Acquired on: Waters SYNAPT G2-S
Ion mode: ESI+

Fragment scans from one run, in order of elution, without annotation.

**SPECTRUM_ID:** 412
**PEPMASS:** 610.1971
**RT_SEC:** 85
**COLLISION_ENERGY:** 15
mass/charge, I(rel)
149.0374, 0.10
221.0791, 0.41
266.9951, 0.54
281.0466, 0.30
355.0691, 1.00
356.0709, 0.46
357.0660, 0.17
400.9869, 0.17
415.0410, 0.18
610.2056, 0.11

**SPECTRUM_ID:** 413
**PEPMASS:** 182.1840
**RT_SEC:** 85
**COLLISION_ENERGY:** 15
mass/charge, I(rel)
89.9892, 0.06
98.9648, 0.05
100.1052, 0.17
101.9410, 0.07
102.0161, 0.06
154.0685, 0.05
182.1841, 1.00

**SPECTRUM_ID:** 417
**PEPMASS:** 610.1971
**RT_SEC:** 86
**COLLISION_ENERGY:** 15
mass/charge, I(rel)
221.0784, 0.41
266.9947, 0.60
281.0479, 0.36
282.0467, 0.17
355.0698, 1.00
356.0692, 0.34
357.0670, 0.38
357.0773, 0.13
401.9895, 0.13
610.1935, 0.20

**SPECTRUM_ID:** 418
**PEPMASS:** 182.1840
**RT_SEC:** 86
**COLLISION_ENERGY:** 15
mass/charge, I(rel)
86.9808, 0.20
99.9639, 0.38
124.1028, 0.27
182.1858, 1.00

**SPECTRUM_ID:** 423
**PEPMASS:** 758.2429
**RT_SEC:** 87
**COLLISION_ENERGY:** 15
mass/charge, I(rel)
147.0580, 0.16
221.0780, 0.31
281.0480, 1.00
282.0491, 0.36
283.0426, 0.17
341.0158, 0.40
342.0132, 0.22
355.0688, 0.24
429.0899, 0.18
758.2355, 0.20

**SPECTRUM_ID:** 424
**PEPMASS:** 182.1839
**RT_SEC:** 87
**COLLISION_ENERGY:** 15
mass/charge, I(rel)
69.0356, 0.11
71.0509, 0.24
81.0358, 0.15
82.9901, 0.32
100.9630, 0.17
121.0681, 0.09
124.9491, 0.14
127.8462, 0.17
143.9117, 0.07
182.1831, 1.00

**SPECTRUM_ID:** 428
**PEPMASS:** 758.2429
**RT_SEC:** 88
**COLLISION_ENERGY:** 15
mass/charge, I(rel)
147.0593, 0.26
221.0788, 0.29
281.0483, 1.00
282.0476, 0.25
341.0169, 0.43
342.0175, 0.18
355.0688, 0.32
415.0412, 0.14
503.1119, 0.24
758.2427, 0.47

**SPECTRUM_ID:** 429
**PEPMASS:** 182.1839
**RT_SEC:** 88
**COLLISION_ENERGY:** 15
mass/charge, I(rel)
98.9674, 0.66
152.0540, 0.42
182.1806, 0.33
182.1855, 1.00

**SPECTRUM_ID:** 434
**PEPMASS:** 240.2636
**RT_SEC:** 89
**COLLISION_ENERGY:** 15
mass/charge, I(rel)
58.0557, 0.02
84.0713, 0.03
85.0796, 0.03
102.0861, 0.04
129.1317, 0.03
152.0540, 0.02
165.0584, 0.03
182.0696, 0.04
240.2597, 0.36
240.2645, 1.00

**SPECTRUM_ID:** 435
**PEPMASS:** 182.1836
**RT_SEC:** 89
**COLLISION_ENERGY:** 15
mass/charge, I(rel)
82.9894, 0.50
83.0755, 0.20
101.0008, 0.21
104.0404, 0.08
104.9733, 0.08
129.0387, 0.12
147.0833, 0.06
165.0954, 0.23
166.0354, 0.15
182.1846, 1.00

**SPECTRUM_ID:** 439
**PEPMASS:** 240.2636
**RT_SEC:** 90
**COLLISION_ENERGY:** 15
mass/charge, I(rel)
85.0807, 0.05
123.0843, 0.07
125.0323, 0.12
186.0466, 0.08
190.9900, 0.08
208.0275, 0.06
210.1263, 0.06
224.9530, 0.05
225.0305, 0.05
240.2642, 1.00

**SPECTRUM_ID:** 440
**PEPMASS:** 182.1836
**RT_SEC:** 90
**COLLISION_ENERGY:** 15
mass/charge, I(rel)
75.0179, 0.10
84.9889, 0.18
97.0448, 0.20
100.1026, 0.15
100.1062, 0.15
117.0474, 0.10
138.0570, 0.15
138.1025, 0.14
152.0543, 0.25
182.1846, 1.00

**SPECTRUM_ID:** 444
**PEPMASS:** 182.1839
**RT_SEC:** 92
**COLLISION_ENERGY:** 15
mass/charge, I(rel)
55.0464, 0.16
81.0613, 0.05
81.9528, 0.18
82.8806, 0.06
82.9891, 0.09
98.9641, 0.22
165.0930, 0.12
182.1841, 1.00

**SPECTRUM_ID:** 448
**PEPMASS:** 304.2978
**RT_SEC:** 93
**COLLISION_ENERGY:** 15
mass/charge, I(rel)
91.0461, 0.38
193.0542, 0.09
212.2300, 0.35
212.2337, 0.14
213.2307, 0.25
214.2331, 0.12
219.1187, 0.12
230.0943, 0.15
230.2421, 0.21
304.2944, 1.00

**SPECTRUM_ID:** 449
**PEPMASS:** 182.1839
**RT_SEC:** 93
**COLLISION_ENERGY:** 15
mass/charge, I(rel)
79.0459, 0.04
98.9679, 0.12
112.0908, 0.03
124.0151, 0.04
125.0114, 0.04
134.0512, 0.04
138.1042, 0.05
139.0628, 0.03
165.0616, 0.06
182.1836, 1.00

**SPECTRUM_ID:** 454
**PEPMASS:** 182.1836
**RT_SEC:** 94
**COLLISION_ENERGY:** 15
mass/charge, I(rel)
54.9790, 0.19
55.0463, 0.14
82.9903, 0.25
111.0856, 0.15
141.0928, 0.14
142.0268, 0.19
165.0947, 0.12
165.1366, 0.14
166.1591, 0.15
182.1844, 1.00

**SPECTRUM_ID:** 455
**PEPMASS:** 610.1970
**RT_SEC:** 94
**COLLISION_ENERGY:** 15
mass/charge, I(rel)
147.0590, 0.21
221.0791, 0.41
266.9957, 0.54
267.9970, 0.17
281.0481, 0.28
355.0695, 1.00
356.0709, 0.33
357.0655, 0.24
610.1880, 0.16
610.2023, 0.14

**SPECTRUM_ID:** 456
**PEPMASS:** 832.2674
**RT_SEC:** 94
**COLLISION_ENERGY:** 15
mass/charge, I(rel)
221.0795, 0.35
266.9959, 0.22
281.0479, 0.54
341.0187, 0.29
342.0183, 0.13
355.0698, 1.00
356.0722, 0.22
357.0678, 0.14
415.0397, 0.16
832.2640, 0.36

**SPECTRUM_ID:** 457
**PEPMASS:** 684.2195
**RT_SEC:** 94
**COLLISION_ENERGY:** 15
mass/charge, I(rel)
207.0256, 0.35
221.0779, 0.20
266.9961, 0.32
341.0169, 1.00
342.0174, 0.27
343.0146, 0.22
355.0707, 0.36
429.0936, 0.55
431.0883, 0.19
684.2208, 0.34

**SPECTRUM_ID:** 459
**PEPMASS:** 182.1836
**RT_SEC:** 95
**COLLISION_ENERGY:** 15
mass/charge, I(rel)
81.1066, 0.26
83.0074, 0.15
83.0765, 0.35
98.9689, 0.12
100.1016, 0.22
101.8909, 0.18
108.0804, 0.15
140.0725, 0.19
182.1810, 0.58
182.1853, 1.00

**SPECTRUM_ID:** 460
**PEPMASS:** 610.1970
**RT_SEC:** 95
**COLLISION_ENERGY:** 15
mass/charge, I(rel)
221.0793, 0.52
266.9953, 0.43
267.9944, 0.15
281.0490, 0.43
282.0485, 0.11
355.0699, 1.00
356.0703, 0.26
357.0685, 0.33
400.9862, 0.28
610.1954, 0.26

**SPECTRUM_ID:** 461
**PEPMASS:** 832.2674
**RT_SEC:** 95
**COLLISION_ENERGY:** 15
mass/charge, I(rel)
147.0591, 0.16
207.0268, 0.17
221.0800, 0.56
281.0478, 0.59
282.0491, 0.15
326.9622, 0.13
341.0181, 0.22
355.0690, 1.00
356.0697, 0.38
832.2686, 0.45

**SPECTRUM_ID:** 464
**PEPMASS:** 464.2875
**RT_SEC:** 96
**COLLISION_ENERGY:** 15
mass/charge, I(rel)
105.0620, 0.11
119.0772, 0.12
126.0142, 0.35
147.1090, 0.12
159.1091, 0.12
208.0574, 0.16
215.1739, 0.12
321.2558, 0.17
339.2671, 0.33
464.2890, 1.00

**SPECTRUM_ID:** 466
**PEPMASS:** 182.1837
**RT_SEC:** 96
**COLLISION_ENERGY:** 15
mass/charge, I(rel)
100.1046, 0.65
128.0518, 0.40
141.0613, 0.30
143.0754, 0.72
153.0616, 0.88
165.0643, 0.23
167.0777, 0.36
168.0884, 0.45
182.1809, 0.74
182.1860, 1.00

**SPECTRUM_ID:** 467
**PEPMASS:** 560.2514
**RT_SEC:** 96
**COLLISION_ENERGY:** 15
mass/charge, I(rel)
462.2744, 0.01
542.2645, 0.01
560.2521, 1.00

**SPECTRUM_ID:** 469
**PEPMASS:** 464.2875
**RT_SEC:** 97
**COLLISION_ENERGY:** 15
mass/charge, I(rel)
126.0144, 0.30
145.0937, 0.08
147.1096, 0.09
159.1096, 0.09
201.1579, 0.09
208.0578, 0.10
215.1738, 0.13
321.2559, 0.15
339.2673, 0.31
464.2881, 1.00

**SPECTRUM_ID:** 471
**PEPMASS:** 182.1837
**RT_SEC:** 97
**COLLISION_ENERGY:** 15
mass/charge, I(rel)
110.0645, 0.36
128.0547, 1.00
141.0645, 0.71
142.0701, 0.39
152.0557, 0.53
153.0639, 0.77
165.0618, 0.79
166.0707, 0.68
167.0783, 0.52
182.1811, 0.49

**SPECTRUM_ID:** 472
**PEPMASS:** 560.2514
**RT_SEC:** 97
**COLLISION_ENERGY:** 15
mass/charge, I(rel)
209.1265, 0.01
357.3043, 0.01
397.2688, 0.01
462.2702, 0.02
485.2488, 0.01
497.8562, 0.01
504.2697, 0.01
522.2914, 0.01
542.2592, 0.02
560.2548, 1.00

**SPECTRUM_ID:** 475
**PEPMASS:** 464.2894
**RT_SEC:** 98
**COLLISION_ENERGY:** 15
mass/charge, I(rel)
119.0778, 0.10
126.0144, 0.31
133.0936, 0.10
201.1579, 0.10
208.0582, 0.12
211.1422, 0.09
215.1738, 0.13
321.2560, 0.17
339.2674, 0.32
464.2881, 1.00

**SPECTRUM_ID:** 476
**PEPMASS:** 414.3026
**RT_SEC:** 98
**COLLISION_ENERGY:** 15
mass/charge, I(rel)
119.0778, 0.29
133.0942, 0.29
145.0937, 0.25
147.1094, 0.24
159.1098, 0.30
201.1579, 0.32
215.1744, 0.24
321.2560, 0.49
339.2681, 0.54
414.3027, 1.00

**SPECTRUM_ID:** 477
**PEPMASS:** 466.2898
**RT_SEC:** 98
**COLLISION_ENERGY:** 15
mass/charge, I(rel)
126.0139, 0.35
128.0105, 0.18
133.0937, 0.16
145.0936, 0.16
159.1096, 0.16
215.1740, 0.17
321.2553, 0.16
322.2590, 0.18
340.2712, 0.37
466.2899, 1.00

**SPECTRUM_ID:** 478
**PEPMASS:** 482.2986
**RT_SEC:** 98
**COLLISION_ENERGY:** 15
mass/charge, I(rel)
126.0142, 0.22
133.0932, 0.08
199.1421, 0.08
215.1732, 0.08
321.2546, 0.15
339.2658, 0.21
463.2757, 0.11
464.2869, 1.00
465.2901, 0.29
466.2943, 0.09

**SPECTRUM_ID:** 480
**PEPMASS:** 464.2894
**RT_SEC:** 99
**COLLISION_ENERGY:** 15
mass/charge, I(rel)
119.0779, 0.09
126.0143, 0.30
147.1090, 0.08
159.1094, 0.08
201.1577, 0.09
208.0577, 0.10
215.1739, 0.13
321.2553, 0.15
339.2669, 0.31
464.2875, 1.00

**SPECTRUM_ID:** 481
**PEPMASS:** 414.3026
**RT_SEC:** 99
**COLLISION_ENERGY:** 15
mass/charge, I(rel)
119.0782, 0.21
133.0937, 0.20
145.0940, 0.19
147.1101, 0.22
159.1097, 0.20
201.1579, 0.20
215.1739, 0.24
321.2563, 0.43
339.2681, 0.44
414.3032, 1.00

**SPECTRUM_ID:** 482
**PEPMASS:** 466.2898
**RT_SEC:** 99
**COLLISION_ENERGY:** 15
mass/charge, I(rel)
105.0617, 0.16
107.0774, 0.17
126.0146, 0.27
128.0098, 0.21
215.1733, 0.17
216.1768, 0.13
322.2599, 0.18
339.2682, 0.18
340.2708, 0.33
466.2899, 1.00

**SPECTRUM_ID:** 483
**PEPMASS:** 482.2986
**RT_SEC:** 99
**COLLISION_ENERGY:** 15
mass/charge, I(rel)
126.0145, 0.18
159.1107, 0.09
215.1739, 0.08
321.2530, 0.10
339.2674, 0.27
340.2681, 0.08
463.2762, 0.11
464.2874, 1.00
465.2907, 0.44
466.2884, 0.12

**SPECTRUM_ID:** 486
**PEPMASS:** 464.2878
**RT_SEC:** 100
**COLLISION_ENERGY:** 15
mass/charge, I(rel)
105.0619, 0.13
126.0144, 0.31
133.0934, 0.10
159.1098, 0.15
201.1577, 0.14
208.0579, 0.13
215.1739, 0.12
321.2564, 0.17
339.2666, 0.31
464.2869, 1.00

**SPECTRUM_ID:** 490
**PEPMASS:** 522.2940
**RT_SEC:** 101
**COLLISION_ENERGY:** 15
mass/charge, I(rel)
147.9966, 0.47
361.2488, 0.17
397.2758, 0.33
486.2718, 1.00
487.2672, 0.20
487.2750, 0.43
504.2752, 0.19
504.2877, 0.24
505.2820, 0.24
522.2926, 0.22

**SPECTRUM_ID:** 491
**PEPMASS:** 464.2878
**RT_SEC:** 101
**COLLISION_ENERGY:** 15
mass/charge, I(rel)
105.0618, 0.12
119.0775, 0.12
126.0143, 0.34
159.1095, 0.12
208.0575, 0.14
211.1423, 0.13
215.1738, 0.14
321.2558, 0.20
339.2667, 0.40
464.2883, 1.00

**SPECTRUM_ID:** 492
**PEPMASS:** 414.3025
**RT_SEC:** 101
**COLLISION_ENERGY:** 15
mass/charge, I(rel)
105.0615, 0.36
133.0941, 0.51
145.0938, 0.35
147.1097, 0.44
159.1097, 0.44
175.1409, 0.32
201.1575, 0.52
321.2554, 0.59
339.2671, 0.62
414.3025, 1.00

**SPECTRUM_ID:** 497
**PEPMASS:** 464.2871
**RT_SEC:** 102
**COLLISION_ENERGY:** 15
mass/charge, I(rel)
119.0782, 0.10
126.0139, 0.30
133.0933, 0.12
145.0941, 0.11
208.0574, 0.10
211.1431, 0.12
215.1744, 0.14
321.2556, 0.15
339.2671, 0.28
464.2863, 1.00

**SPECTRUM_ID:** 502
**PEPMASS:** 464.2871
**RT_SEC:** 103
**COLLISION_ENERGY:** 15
mass/charge, I(rel)
126.0144, 0.30
135.1089, 0.10
145.0939, 0.11
147.1100, 0.12
211.1420, 0.15
213.1593, 0.10
215.1724, 0.13
321.2577, 0.16
339.2662, 0.40
464.2892, 1.00

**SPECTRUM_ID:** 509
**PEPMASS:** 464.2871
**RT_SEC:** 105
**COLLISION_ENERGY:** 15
mass/charge, I(rel)
105.0606, 0.11
119.0779, 0.12
126.0136, 0.32
145.0943, 0.11
201.1567, 0.15
208.0590, 0.11
215.1737, 0.12
321.2552, 0.15
339.2682, 0.38
464.2871, 1.00

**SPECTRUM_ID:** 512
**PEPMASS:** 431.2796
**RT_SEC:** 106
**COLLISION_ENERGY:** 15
mass/charge, I(rel)
121.0900, 0.02
155.0772, 0.02
189.1548, 0.02
213.1559, 0.02
241.1908, 0.02
321.2539, 0.05
361.2074, 0.02
414.2913, 0.03
414.3018, 0.03
431.2794, 1.00

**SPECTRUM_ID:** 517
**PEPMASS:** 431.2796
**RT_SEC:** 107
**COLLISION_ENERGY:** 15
mass/charge, I(rel)
93.0631, 0.02
157.0950, 0.02
157.0997, 0.02
159.1102, 0.03
319.2377, 0.02
321.2571, 0.02
338.2509, 0.02
339.2689, 0.03
414.3006, 0.09
431.2805, 1.00

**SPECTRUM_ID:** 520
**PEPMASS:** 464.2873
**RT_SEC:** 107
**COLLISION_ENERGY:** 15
mass/charge, I(rel)
121.0937, 0.14
126.0133, 0.28
133.0939, 0.14
159.1099, 0.15
161.1255, 0.12
208.0575, 0.15
215.1748, 0.15
321.2563, 0.17
339.2660, 0.31
464.2853, 1.00

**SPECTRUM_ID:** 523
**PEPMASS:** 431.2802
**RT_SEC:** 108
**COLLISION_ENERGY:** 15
mass/charge, I(rel)
135.1086, 0.05
199.1413, 0.04
209.1230, 0.04
212.1448, 0.03
238.1395, 0.04
253.1917, 0.03
321.2548, 0.04
339.2630, 0.04
414.2996, 0.07
431.2791, 1.00

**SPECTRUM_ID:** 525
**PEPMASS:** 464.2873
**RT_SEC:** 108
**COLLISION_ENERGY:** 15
mass/charge, I(rel)
119.0777, 0.14
126.0144, 0.41
133.0931, 0.16
145.0939, 0.10
159.1109, 0.12
161.1262, 0.12
215.1765, 0.10
321.2552, 0.10
339.2677, 0.33
464.2883, 1.00

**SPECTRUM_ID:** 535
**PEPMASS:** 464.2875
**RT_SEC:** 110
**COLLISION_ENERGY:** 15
mass/charge, I(rel)
119.0771, 0.14
126.0142, 0.36
147.1101, 0.13
159.1097, 0.12
211.1432, 0.12
229.1539, 0.13
321.2552, 0.21
339.2659, 0.28
340.2714, 0.12
464.2868, 1.00

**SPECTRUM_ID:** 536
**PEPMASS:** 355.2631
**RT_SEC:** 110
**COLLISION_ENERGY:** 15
mass/charge, I(rel)
105.0618, 0.14
131.0779, 0.13
133.0922, 0.11
145.0941, 0.21
147.1085, 0.12
157.0937, 0.15
185.1256, 0.11
213.1584, 0.15
239.1734, 0.16
355.2623, 1.00

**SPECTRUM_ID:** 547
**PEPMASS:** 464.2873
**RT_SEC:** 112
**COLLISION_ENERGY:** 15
mass/charge, I(rel)
105.0622, 0.15
126.0144, 0.65
133.0936, 0.16
135.1097, 0.14
145.0945, 0.14
147.1101, 0.15
211.1420, 0.17
321.2552, 0.24
339.2664, 0.41
464.2868, 1.00

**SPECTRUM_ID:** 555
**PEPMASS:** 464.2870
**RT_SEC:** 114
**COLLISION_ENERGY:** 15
mass/charge, I(rel)
105.0616, 0.18
119.0774, 0.18
126.0141, 0.47
159.1104, 0.18
211.1427, 0.16
215.1728, 0.18
321.2557, 0.23
339.2681, 0.35
412.2866, 0.16
464.2862, 1.00

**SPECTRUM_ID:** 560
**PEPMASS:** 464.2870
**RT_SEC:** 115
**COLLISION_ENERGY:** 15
mass/charge, I(rel)
105.0627, 0.13
119.0783, 0.12
126.0142, 0.36
133.0930, 0.14
147.1097, 0.15
201.1582, 0.11
215.1753, 0.18
321.2559, 0.13
339.2661, 0.26
464.2873, 1.00

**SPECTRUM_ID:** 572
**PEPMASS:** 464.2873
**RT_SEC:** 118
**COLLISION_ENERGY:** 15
mass/charge, I(rel)
119.0787, 0.11
126.0144, 0.27
133.0934, 0.13
159.1096, 0.13
201.1577, 0.16
211.1409, 0.11
243.2065, 0.09
321.2557, 0.21
339.2677, 0.25
464.2868, 1.00

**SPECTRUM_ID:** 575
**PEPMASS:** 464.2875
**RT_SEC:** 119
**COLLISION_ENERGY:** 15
mass/charge, I(rel)
126.0140, 0.50
145.0934, 0.19
149.1260, 0.15
201.1572, 0.16
208.0580, 0.15
215.1719, 0.22
321.2565, 0.21
339.2658, 0.33
340.2684, 0.15
464.2878, 1.00

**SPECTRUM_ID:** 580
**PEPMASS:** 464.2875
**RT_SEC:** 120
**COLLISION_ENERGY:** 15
mass/charge, I(rel)
107.0777, 0.12
126.0145, 0.38
133.0934, 0.14
145.0940, 0.12
147.1097, 0.16
159.1095, 0.12
215.1730, 0.16
321.2564, 0.18
339.2683, 0.35
464.2871, 1.00

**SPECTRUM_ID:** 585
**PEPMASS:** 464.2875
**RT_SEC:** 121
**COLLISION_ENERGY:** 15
mass/charge, I(rel)
126.0147, 0.32
133.0930, 0.10
147.1095, 0.11
201.1572, 0.11
211.1415, 0.10
215.1736, 0.15
229.1541, 0.10
321.2548, 0.16
339.2673, 0.28
464.2877, 1.00

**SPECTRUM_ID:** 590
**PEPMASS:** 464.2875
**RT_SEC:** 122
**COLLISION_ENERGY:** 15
mass/charge, I(rel)
119.0770, 0.11
126.0146, 0.27
147.1092, 0.09
159.1096, 0.14
201.1579, 0.10
208.0576, 0.12
215.1734, 0.14
321.2559, 0.14
339.2670, 0.37
464.2872, 1.00

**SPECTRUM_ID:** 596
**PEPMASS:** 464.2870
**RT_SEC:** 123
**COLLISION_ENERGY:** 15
mass/charge, I(rel)
119.0771, 0.09
126.0146, 0.39
145.0937, 0.15
147.1099, 0.10
201.1579, 0.10
208.0568, 0.12
215.1727, 0.09
321.2571, 0.11
339.2668, 0.23
464.2864, 1.00

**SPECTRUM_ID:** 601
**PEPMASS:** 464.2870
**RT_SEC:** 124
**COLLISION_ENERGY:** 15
mass/charge, I(rel)
107.0777, 0.14
126.0146, 0.43
145.0939, 0.15
147.1097, 0.18
159.1093, 0.16
208.0559, 0.16
211.1408, 0.19
321.2550, 0.23
339.2664, 0.37
464.2872, 1.00

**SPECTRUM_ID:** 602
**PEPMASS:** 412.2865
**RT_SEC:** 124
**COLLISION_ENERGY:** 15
mass/charge, I(rel)
145.0943, 0.26
147.1093, 0.25
159.1102, 0.29
169.0961, 0.27
199.1415, 0.30
209.1263, 0.51
227.1375, 0.28
319.2412, 0.49
337.2504, 1.00
412.2889, 0.79

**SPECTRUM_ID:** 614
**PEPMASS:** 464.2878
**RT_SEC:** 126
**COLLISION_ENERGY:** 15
mass/charge, I(rel)
105.0617, 0.14
126.0140, 0.34
147.1087, 0.18
208.0562, 0.12
211.1417, 0.20
215.1744, 0.21
321.2542, 0.33
339.2612, 0.21
339.2684, 0.39
464.2871, 1.00

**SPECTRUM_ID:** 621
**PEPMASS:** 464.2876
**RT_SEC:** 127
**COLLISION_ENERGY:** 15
mass/charge, I(rel)
91.0450, 0.12
119.0777, 0.13
126.0135, 0.13
135.1092, 0.17
161.1249, 0.13
215.1746, 0.14
229.1515, 0.18
321.2554, 0.14
339.2663, 0.31
464.2876, 1.00

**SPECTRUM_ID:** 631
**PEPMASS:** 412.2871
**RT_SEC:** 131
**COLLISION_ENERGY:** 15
mass/charge, I(rel)
105.0620, 0.39
119.0776, 0.30
143.0779, 0.30
145.0937, 0.32
184.1179, 0.32
209.1230, 0.49
227.1781, 0.28
319.2397, 0.79
337.2522, 0.74
412.2871, 1.00

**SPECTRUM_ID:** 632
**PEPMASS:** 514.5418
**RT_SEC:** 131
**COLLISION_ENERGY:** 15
mass/charge, I(rel)
226.2487, 0.01
227.2513, 0.01
240.2630, 0.16
241.2678, 0.04
422.4757, 0.46
423.4778, 0.07
423.4866, 0.02
424.4826, 0.05
431.2779, 0.01
514.5428, 1.00

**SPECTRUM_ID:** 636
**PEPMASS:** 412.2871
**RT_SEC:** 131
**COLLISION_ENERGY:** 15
mass/charge, I(rel)
107.0770, 0.34
119.0777, 0.40
145.0954, 0.41
157.0956, 0.43
209.1272, 1.00
213.1593, 0.39
223.1440, 0.35
319.2397, 0.57
337.2511, 0.86
412.2916, 0.52

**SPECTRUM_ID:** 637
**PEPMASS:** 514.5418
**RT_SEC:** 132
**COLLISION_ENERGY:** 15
mass/charge, I(rel)
58.0571, 0.01
91.0450, 0.02
226.2443, 0.01
240.2641, 0.20
241.2681, 0.04
316.8129, 0.01
422.4740, 0.45
422.8906, 0.01
423.4785, 0.16
514.5423, 1.00

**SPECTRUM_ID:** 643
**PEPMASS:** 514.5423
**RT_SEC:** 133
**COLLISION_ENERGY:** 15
mass/charge, I(rel)
220.9911, 0.01
227.2487, 0.01
240.2636, 0.20
241.2689, 0.03
268.2973, 0.03
422.4752, 0.36
423.4731, 0.08
423.4833, 0.04
453.2617, 0.01
514.5425, 1.00

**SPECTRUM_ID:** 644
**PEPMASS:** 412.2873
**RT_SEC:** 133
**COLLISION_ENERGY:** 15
mass/charge, I(rel)
91.0462, 0.60
107.0769, 0.45
183.1119, 0.54
209.1274, 0.92
213.1570, 0.57
223.1408, 0.40
319.2410, 0.81
337.2443, 0.38
337.2497, 0.63
412.2840, 1.00

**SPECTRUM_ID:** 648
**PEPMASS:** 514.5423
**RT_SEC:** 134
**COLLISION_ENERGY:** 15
mass/charge, I(rel)
203.2533, 0.01
240.2648, 0.22
241.2657, 0.04
241.2723, 0.02
256.1065, 0.01
268.2992, 0.02
422.4755, 0.44
423.4760, 0.12
431.2812, 0.03
514.5423, 1.00

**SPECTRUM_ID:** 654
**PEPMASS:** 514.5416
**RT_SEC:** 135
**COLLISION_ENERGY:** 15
mass/charge, I(rel)
91.0464, 0.02
139.9071, 0.01
226.2467, 0.02
226.2529, 0.02
240.2644, 0.21
241.2693, 0.03
422.4748, 0.27
423.4807, 0.11
433.4410, 0.01
514.5424, 1.00

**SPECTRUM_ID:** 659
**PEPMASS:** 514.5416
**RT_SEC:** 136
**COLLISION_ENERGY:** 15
mass/charge, I(rel)
58.0578, 0.02
91.0467, 0.02
226.2474, 0.01
240.2641, 0.21
241.2672, 0.06
422.4748, 0.40
423.4796, 0.09
424.4880, 0.02
431.2857, 0.01
514.5421, 1.00

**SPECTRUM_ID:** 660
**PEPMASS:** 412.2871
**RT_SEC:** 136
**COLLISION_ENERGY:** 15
mass/charge, I(rel)
91.0467, 0.30
145.0942, 0.33
159.1120, 0.42
183.1091, 0.27
209.1257, 0.42
227.1383, 0.42
337.2508, 1.00
338.2572, 0.38
412.2811, 0.49
412.2905, 0.49

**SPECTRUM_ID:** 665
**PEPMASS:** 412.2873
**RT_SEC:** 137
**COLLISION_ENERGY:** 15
mass/charge, I(rel)
105.0623, 0.21
169.0947, 0.42
171.1099, 0.22
183.1105, 0.50
199.1406, 0.19
209.1279, 0.34
227.1388, 0.24
337.2522, 0.38
339.2707, 0.23
412.2873, 1.00

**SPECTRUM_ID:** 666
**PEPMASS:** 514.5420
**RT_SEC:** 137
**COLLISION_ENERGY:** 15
mass/charge, I(rel)
58.0580, 0.02
226.2436, 0.01
226.2492, 0.04
240.2641, 0.17
242.2723, 0.01
268.2971, 0.02
422.4747, 0.46
423.4766, 0.10
424.4841, 0.03
514.5428, 1.00

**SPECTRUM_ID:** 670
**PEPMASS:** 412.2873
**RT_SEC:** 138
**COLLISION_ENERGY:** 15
mass/charge, I(rel)
95.0764, 0.26
145.0931, 0.31
157.0944, 0.39
185.1255, 0.25
209.1260, 0.62
243.1711, 0.35
319.2383, 0.42
337.2508, 0.73
338.2568, 0.47
412.2860, 1.00

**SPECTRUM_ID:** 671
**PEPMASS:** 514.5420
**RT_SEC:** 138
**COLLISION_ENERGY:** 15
mass/charge, I(rel)
91.0463, 0.03
226.2478, 0.02
240.2646, 0.25
268.2967, 0.02
422.4747, 0.52
423.4792, 0.08
423.4953, 0.01
425.2025, 0.01
431.2813, 0.01
514.5421, 1.00

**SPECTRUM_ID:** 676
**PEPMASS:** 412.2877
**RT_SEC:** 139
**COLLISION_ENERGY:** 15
mass/charge, I(rel)
172.1132, 0.34
196.1161, 0.32
197.1277, 0.50
209.1276, 0.67
210.1330, 0.38
223.1414, 0.33
227.1719, 0.31
319.2397, 0.97
337.2506, 1.00
412.2888, 0.67

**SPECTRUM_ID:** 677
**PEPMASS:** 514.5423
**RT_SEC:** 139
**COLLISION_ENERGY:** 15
mass/charge, I(rel)
58.0583, 0.02
91.0465, 0.01
240.2629, 0.20
241.2666, 0.09
422.4753, 0.44
423.4766, 0.15
424.4811, 0.02
432.2845, 0.01
454.2613, 0.02
514.5401, 1.00

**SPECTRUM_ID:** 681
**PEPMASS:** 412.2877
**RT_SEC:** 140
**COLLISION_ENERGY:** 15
mass/charge, I(rel)
107.0790, 0.27
143.0801, 0.27
159.1116, 0.26
167.0805, 0.15
183.1133, 0.28
185.1271, 0.15
209.1263, 0.28
319.2396, 0.39
337.2531, 0.63
412.2867, 1.00

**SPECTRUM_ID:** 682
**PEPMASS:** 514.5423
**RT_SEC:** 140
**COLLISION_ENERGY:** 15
mass/charge, I(rel)
91.0464, 0.02
226.2500, 0.03
240.2645, 0.13
241.2680, 0.02
416.9821, 0.02
422.4745, 0.37
423.4795, 0.12
424.4753, 0.03
502.4718, 0.02
514.5420, 1.00

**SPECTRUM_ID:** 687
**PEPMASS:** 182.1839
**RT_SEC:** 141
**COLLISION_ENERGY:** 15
mass/charge, I(rel)
82.9909, 0.05
83.0771, 0.15
98.9688, 0.23
100.1023, 0.13
101.1097, 0.17
139.0467, 0.05
140.0744, 0.06
155.0782, 0.05
177.1239, 0.05
182.1846, 1.00

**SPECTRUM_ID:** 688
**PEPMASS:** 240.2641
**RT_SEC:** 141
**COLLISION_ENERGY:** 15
mass/charge, I(rel)
129.0623, 0.02
140.9606, 0.02
155.0768, 0.01
166.0704, 0.03
172.1043, 0.01
183.1105, 0.01
184.0732, 0.01
186.0820, 0.02
211.1318, 0.02
240.2629, 1.00

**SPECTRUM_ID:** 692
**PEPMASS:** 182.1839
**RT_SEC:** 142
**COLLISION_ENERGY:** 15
mass/charge, I(rel)
82.9883, 0.15
83.0790, 0.10
84.0710, 0.13
98.9661, 0.12
100.1037, 0.36
102.9609, 0.10
105.0450, 0.15
124.0115, 0.26
182.1808, 0.30
182.1850, 1.00

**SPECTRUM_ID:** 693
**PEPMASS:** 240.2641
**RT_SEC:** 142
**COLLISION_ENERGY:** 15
mass/charge, I(rel)
79.0452, 0.03
129.0415, 0.03
144.9700, 0.03
158.9743, 0.07
181.0962, 0.02
184.0287, 0.02
193.0562, 0.03
198.9572, 0.02
221.1663, 0.06
240.2637, 1.00

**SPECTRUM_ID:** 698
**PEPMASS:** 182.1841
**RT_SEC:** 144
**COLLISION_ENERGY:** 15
mass/charge, I(rel)
82.0542, 0.05
83.0784, 0.06
98.9687, 0.02
100.1032, 0.08
147.0874, 0.04
147.1839, 0.12
156.0807, 0.03
165.0919, 0.06
182.1839, 1.00

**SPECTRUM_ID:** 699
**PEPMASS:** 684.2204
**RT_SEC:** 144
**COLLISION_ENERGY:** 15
mass/charge, I(rel)
207.0262, 0.32
221.0782, 0.35
266.9945, 0.33
341.0176, 1.00
342.0170, 0.44
355.0694, 0.83
429.0920, 0.47
430.0940, 0.35
526.2584, 0.27
684.2220, 0.41

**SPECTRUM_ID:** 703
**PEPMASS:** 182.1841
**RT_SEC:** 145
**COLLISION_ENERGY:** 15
mass/charge, I(rel)
83.0768, 0.16
91.0512, 0.06
100.1049, 0.05
116.9789, 0.06
136.0124, 0.06
140.0485, 0.10
152.0567, 0.09
153.0636, 0.21
157.0624, 0.08
182.1833, 1.00

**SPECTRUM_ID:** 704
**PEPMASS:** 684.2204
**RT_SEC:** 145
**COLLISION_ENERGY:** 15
mass/charge, I(rel)
147.0582, 0.29
221.0792, 0.37
341.0180, 1.00
342.0169, 0.28
343.0170, 0.24
355.0692, 0.32
356.0700, 0.26
429.0907, 0.74
430.0939, 0.27
684.2198, 0.48

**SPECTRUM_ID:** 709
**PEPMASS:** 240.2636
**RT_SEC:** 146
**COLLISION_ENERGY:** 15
mass/charge, I(rel)
80.0534, 0.03
124.9818, 0.03
140.9631, 0.02
151.0665, 0.04
178.9817, 0.02
180.9579, 0.02
182.9539, 0.03
192.7973, 0.02
209.0597, 0.03
240.2642, 1.00

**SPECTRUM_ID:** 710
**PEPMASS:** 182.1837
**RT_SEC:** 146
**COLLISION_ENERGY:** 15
mass/charge, I(rel)
124.0151, 0.13
126.0200, 0.13
137.0999, 0.16
140.1482, 0.24
140.9917, 0.16
142.0282, 0.22
155.0796, 0.31
168.0651, 0.12
168.0804, 0.16
182.1830, 1.00

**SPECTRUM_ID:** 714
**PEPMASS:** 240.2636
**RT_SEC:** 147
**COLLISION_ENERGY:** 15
mass/charge, I(rel)
84.0731, 0.01
98.9667, 0.01
158.1264, 0.03
193.9731, 0.02
210.1230, 0.02
223.1400, 0.01
224.1608, 0.01
226.1502, 0.02
228.0914, 0.02
240.2633, 1.00

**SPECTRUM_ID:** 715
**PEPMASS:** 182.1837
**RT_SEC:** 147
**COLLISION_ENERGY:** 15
mass/charge, I(rel)
70.0195, 0.11
83.9929, 0.15
98.9691, 0.10
153.1079, 0.22
182.1826, 1.00

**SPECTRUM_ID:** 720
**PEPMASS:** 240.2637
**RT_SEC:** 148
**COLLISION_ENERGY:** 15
mass/charge, I(rel)
98.9673, 0.04
110.0417, 0.01
153.0610, 0.02
182.1035, 0.07
185.1246, 0.05
187.1431, 0.03
240.2640, 1.00

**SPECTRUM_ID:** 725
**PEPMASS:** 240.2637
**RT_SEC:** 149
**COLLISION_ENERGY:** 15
mass/charge, I(rel)
57.0612, 0.04
99.0858, 0.02
100.9306, 0.02
129.0650, 0.02
166.0678, 0.01
180.0677, 0.03
201.1429, 0.02
212.1469, 0.03
225.1237, 0.02
240.2643, 1.00

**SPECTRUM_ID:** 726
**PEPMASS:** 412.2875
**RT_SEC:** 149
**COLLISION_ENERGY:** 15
mass/charge, I(rel)
157.0956, 0.33
158.0736, 0.25
199.1430, 0.45
209.1281, 0.33
227.1408, 0.27
227.1734, 0.30
319.2416, 0.56
320.2456, 0.21
337.2494, 0.66
412.2885, 1.00

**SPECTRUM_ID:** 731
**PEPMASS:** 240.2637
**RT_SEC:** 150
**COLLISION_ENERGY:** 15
mass/charge, I(rel)
98.9661, 0.02
108.0709, 0.02
129.0650, 0.02
140.9604, 0.02
154.0692, 0.02
159.1064, 0.02
178.9583, 0.02
234.1664, 0.02
238.2469, 0.02
240.2645, 1.00

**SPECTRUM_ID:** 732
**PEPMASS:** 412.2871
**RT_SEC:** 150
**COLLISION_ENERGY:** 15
mass/charge, I(rel)
76.0341, 0.25
157.0955, 0.25
183.1111, 0.27
199.1431, 0.31
209.1251, 0.46
211.1422, 0.41
227.1394, 0.23
241.1928, 0.26
337.2501, 1.00
412.2832, 1.00

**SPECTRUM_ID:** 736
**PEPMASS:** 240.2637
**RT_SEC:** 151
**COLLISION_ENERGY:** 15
mass/charge, I(rel)
81.0455, 0.01
84.0714, 0.02
98.9683, 0.03
112.1042, 0.01
146.0704, 0.01
158.9686, 0.03
183.1150, 0.01
197.0384, 0.01
221.1599, 0.01
240.2643, 1.00

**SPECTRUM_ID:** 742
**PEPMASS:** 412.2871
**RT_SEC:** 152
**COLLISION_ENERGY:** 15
mass/charge, I(rel)
143.0773, 0.41
145.0924, 0.38
158.0734, 0.28
171.1093, 0.27
209.1258, 0.81
223.1430, 0.48
225.1587, 0.32
319.2377, 0.44
337.2503, 1.00
412.2875, 0.49
